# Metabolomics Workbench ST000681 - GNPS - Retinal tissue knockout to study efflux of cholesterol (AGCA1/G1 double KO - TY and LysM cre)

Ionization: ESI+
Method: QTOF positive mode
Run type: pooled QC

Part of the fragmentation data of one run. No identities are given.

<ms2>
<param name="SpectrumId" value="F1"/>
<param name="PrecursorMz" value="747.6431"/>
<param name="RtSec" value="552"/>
<moz>741.6017 747.6390 736.6447 519.4441 439.3756</moz>
<RelativeIntensity>100 21 10 6 5</RelativeIntensity>
</ms2>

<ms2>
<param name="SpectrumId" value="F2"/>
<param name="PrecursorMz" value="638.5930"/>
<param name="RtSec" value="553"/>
<moz>621.6237 509.1865 270.3128 269.3107 370.3561 339.2773 274.9141 268.3034 135.1130 283.3334 621.3522 620.6487</moz>
<RelativeIntensity>100 78 57 44 29 21 19 19 13 13 10 10</RelativeIntensity>
</ms2>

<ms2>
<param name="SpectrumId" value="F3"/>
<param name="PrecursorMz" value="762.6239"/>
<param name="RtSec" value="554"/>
<moz>680.6230 465.3948 491.4096 573.4901 601.5203 463.3784 545.4578 519.4413 745.6362 369.3519 547.4720 517.4257</moz>
<RelativeIntensity>100 43 20 18 16 16 15 13 11 6 4 4</RelativeIntensity>
</ms2>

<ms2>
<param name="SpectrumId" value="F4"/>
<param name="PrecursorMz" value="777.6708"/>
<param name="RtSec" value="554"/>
<moz>762.6620 680.6248 465.3968 777.6735 491.4096 573.4879 601.5186 463.3819 545.4582 519.4446 59.0624 745.6411</moz>
<RelativeIntensity>100 60 39 22 19 17 14 14 13 10 5 5</RelativeIntensity>
</ms2>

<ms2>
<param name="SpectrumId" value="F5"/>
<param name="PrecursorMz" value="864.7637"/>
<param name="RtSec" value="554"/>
<moz>862.7508 864.7656 829.7318 573.4894 551.5034 589.4861 575.5065 565.4842 563.4673 549.4860 591.4920 762.6648 845.7281 577.5189 811.7239 680.6226 617.5180 261.2202 862.6603 777.6095 777.6836</moz>
<RelativeIntensity>100 80 79 33 28 28 23 21 21 18 17 12 12 12 9 8 7 7 7 5 4</RelativeIntensity>
</ms2>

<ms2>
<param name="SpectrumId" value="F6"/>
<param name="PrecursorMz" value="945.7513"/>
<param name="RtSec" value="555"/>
<moz>945.7574 867.7091 829.7300 864.7614 862.7490 573.4866 551.5044 549.4929</moz>
<RelativeIntensity>100 67 15 14 9 5 4 3</RelativeIntensity>
</ms2>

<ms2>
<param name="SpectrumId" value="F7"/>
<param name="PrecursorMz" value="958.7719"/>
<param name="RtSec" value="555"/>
<moz>945.7572 680.6225 867.7095 301.1409 864.7668 829.7313</moz>
<RelativeIntensity>100 42 30 14 5 5</RelativeIntensity>
</ms2>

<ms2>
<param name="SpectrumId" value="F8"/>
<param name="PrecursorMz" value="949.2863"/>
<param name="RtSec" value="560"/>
<moz>929.7944 893.7229 949.2894</moz>
<RelativeIntensity>100 30 26</RelativeIntensity>
</ms2>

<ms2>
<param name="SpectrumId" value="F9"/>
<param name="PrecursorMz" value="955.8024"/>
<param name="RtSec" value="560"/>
<moz>955.8113 929.7890 949.2875 949.7677 893.7225 59.0621</moz>
<RelativeIntensity>100 39 21 17 10 4</RelativeIntensity>
</ms2>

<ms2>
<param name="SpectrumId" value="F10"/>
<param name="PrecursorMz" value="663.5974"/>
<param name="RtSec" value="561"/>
<moz>369.3521 295.2267 277.2162 536.4377</moz>
<RelativeIntensity>100 33 14 6</RelativeIntensity>
</ms2>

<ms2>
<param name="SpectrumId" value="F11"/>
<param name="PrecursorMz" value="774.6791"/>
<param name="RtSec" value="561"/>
<moz>369.3525 774.6709 663.5669 295.2279 277.2162 663.4567 88.1125 607.3870</moz>
<RelativeIntensity>100 57 49 19 13 11 6 4</RelativeIntensity>
</ms2>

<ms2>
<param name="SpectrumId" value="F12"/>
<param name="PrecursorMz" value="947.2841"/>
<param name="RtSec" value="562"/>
<moz>881.7543 907.7657 907.2650 947.2902 774.6635</moz>
<RelativeIntensity>100 95 45 23 6</RelativeIntensity>
</ms2>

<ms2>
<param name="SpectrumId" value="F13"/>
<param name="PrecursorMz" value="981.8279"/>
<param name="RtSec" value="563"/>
<moz>947.7657 981.8221 881.7604 907.7753 947.2858 907.2585 946.7629</moz>
<RelativeIntensity>100 86 18 16 10 8 5</RelativeIntensity>
</ms2>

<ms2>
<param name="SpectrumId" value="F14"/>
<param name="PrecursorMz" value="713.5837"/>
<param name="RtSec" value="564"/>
<moz>496.4460 440.3835 495.4428 468.4148 439.3803 467.4113 524.4777 523.4745</moz>
<RelativeIntensity>100 61 60 54 50 37 26 13</RelativeIntensity>
</ms2>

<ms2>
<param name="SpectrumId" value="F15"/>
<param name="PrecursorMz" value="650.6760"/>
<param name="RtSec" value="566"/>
<moz>650.6739 632.6765 277.2172 632.6418 176.0163 277.1523 368.3844 264.2683 648.6275 282.3126 632.6146 296.3299 157.0997 268.3127 235.1650 235.1932 176.0279 217.0430</moz>
<RelativeIntensity>100 61 24 23 15 14 13 10 10 9 7 6 5 5 4 4 3 3</RelativeIntensity>
</ms2>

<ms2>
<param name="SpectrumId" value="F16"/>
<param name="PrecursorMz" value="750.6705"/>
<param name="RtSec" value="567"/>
<moz>521.4593 439.3808 750.6693 549.4905 738.6640 493.4282 465.3964 467.4093 577.5204 495.4392 88.1127 183.1756</moz>
<RelativeIntensity>100 64 41 40 36 34 28 19 12 9 5 4</RelativeIntensity>
</ms2>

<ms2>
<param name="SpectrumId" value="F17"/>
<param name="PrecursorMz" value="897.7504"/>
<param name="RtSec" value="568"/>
<moz>897.7521 871.7321 864.7407 591.5006 819.6501 615.4963 565.4845 551.5038 577.5226 871.6443 847.7278</moz>
<RelativeIntensity>100 48 46 13 10 8 6 6 5 3 3</RelativeIntensity>
</ms2>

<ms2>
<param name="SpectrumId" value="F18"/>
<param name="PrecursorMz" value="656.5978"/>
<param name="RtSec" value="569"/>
<moz>369.3516 478.3909 656.5995 639.5919 161.1314 439.3827</moz>
<RelativeIntensity>100 80 17 5 5 4</RelativeIntensity>
</ms2>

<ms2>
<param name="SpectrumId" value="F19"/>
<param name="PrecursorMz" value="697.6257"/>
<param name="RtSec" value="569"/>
<moz>369.3526 478.3907 697.6230 656.5981 271.2264 639.5754 59.0620</moz>
<RelativeIntensity>100 48 23 17 7 6 6</RelativeIntensity>
</ms2>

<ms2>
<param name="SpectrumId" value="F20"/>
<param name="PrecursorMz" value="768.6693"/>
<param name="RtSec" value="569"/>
<moz>744.6219 743.6199 768.6747</moz>
<RelativeIntensity>100 33 14</RelativeIntensity>
</ms2>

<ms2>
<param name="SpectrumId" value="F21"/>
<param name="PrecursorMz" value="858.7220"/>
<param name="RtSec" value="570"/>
<moz>838.7079 565.4816 808.7176 779.6892 744.6237 812.6711 812.6215 551.5025 577.5184 808.6498 549.4912 779.6384 523.4667 599.5046 575.5000 841.6909 547.4725 573.4899 821.7234</moz>
<RelativeIntensity>100 18 16 14 14 13 12 11 11 10 8 8 8 6 5 5 5 4 4</RelativeIntensity>
</ms2>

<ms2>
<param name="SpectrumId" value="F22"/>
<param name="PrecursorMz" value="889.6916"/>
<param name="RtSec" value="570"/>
<moz>889.6979 858.7350 838.7109 872.7515 808.6673 577.5176 779.6871 565.4857 549.4899 812.6319 744.6213 575.5028 616.4979 551.5001 808.7382 547.4756 576.5089 602.5159 599.5059 821.6804 812.6823 523.4731 574.4919 573.4919 841.6900 580.5521 578.5351 579.5333</moz>
<RelativeIntensity>100 44 37 8 8 7 7 7 6 6 6 5 5 5 4 4 4 4 3 3 3 3 2 2 2 2 2 2</RelativeIntensity>
</ms2>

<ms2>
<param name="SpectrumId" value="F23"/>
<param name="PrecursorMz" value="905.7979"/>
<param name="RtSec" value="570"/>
<moz>889.6965 858.7473 838.7036 872.7456 889.8180 616.5041 59.0630 576.5085 858.6693 577.5178</moz>
<RelativeIntensity>100 18 15 7 6 6 5 5 4 4</RelativeIntensity>
</ms2>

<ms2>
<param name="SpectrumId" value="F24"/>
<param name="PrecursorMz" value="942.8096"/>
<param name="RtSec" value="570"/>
<moz>905.7861 889.6944 907.7732 905.6860 577.5215 605.5511 858.7375 623.4977 651.5375 625.5142 838.7043 872.7429 622.4927 603.5369</moz>
<RelativeIntensity>100 73 51 13 10 9 8 8 6 6 6 5 5 4</RelativeIntensity>
</ms2>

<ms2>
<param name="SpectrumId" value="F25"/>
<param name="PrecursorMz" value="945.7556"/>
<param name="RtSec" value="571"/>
<moz>942.7780 907.7739 905.7809 889.6936 577.5197 910.7874 605.5521 625.5204 623.4979 651.5388 858.7377 622.4990 603.5339 905.6630</moz>
<RelativeIntensity>100 64 61 36 10 10 9 8 8 7 6 5 4 4</RelativeIntensity>
</ms2>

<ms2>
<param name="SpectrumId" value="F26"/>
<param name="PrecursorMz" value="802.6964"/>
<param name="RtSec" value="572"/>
<moz>467.4102 802.6913 575.5055 491.4109 547.4750 519.4420 764.6771 465.3945 493.4245 603.5347 577.5202 521.4583 549.4862 579.5231 601.5212 578.5221 505.4234 263.2361</moz>
<RelativeIntensity>100 84 73 73 53 50 38 33 14 11 10 8 8 7 5 5 5 4</RelativeIntensity>
</ms2>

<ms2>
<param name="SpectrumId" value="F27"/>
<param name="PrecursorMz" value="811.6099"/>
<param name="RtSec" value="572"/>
<moz>802.6906 467.4096 575.5052 491.4102 519.4424 547.4670 764.6747 579.5249 601.5176 505.4280 578.5275 465.3937 503.4075 522.5164 184.0733 507.4424 577.5273 529.4250</moz>
<RelativeIntensity>100 29 25 19 15 14 13 11 9 8 7 7 6 6 5 5 4 4</RelativeIntensity>
</ms2>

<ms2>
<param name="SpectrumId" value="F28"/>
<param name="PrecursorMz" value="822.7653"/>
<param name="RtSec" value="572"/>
<moz>811.6169 802.6851 575.5054 467.4103 491.4118 764.6849 547.4747 579.5184 519.4440 184.0716 601.5249 578.5195 522.5225 822.7709 549.4909 521.4625 465.4007</moz>
<RelativeIntensity>100 91 19 17 12 10 9 9 8 8 6 5 5 5 5 4 4</RelativeIntensity>
</ms2>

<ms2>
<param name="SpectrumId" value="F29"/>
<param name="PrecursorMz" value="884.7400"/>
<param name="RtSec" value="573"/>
<moz>845.6657 884.7505 575.5044 852.7094 840.7068 573.4899 867.7016 770.6401</moz>
<RelativeIntensity>100 96 27 21 17 14 10 5</RelativeIntensity>
</ms2>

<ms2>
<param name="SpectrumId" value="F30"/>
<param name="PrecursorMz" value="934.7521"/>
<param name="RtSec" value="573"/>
<moz>931.8075 890.7599 591.5001 617.5124 577.5203 873.7549 931.6769 623.5031 603.5327</moz>
<RelativeIntensity>100 63 15 12 9 8 5 4 4</RelativeIntensity>
</ms2>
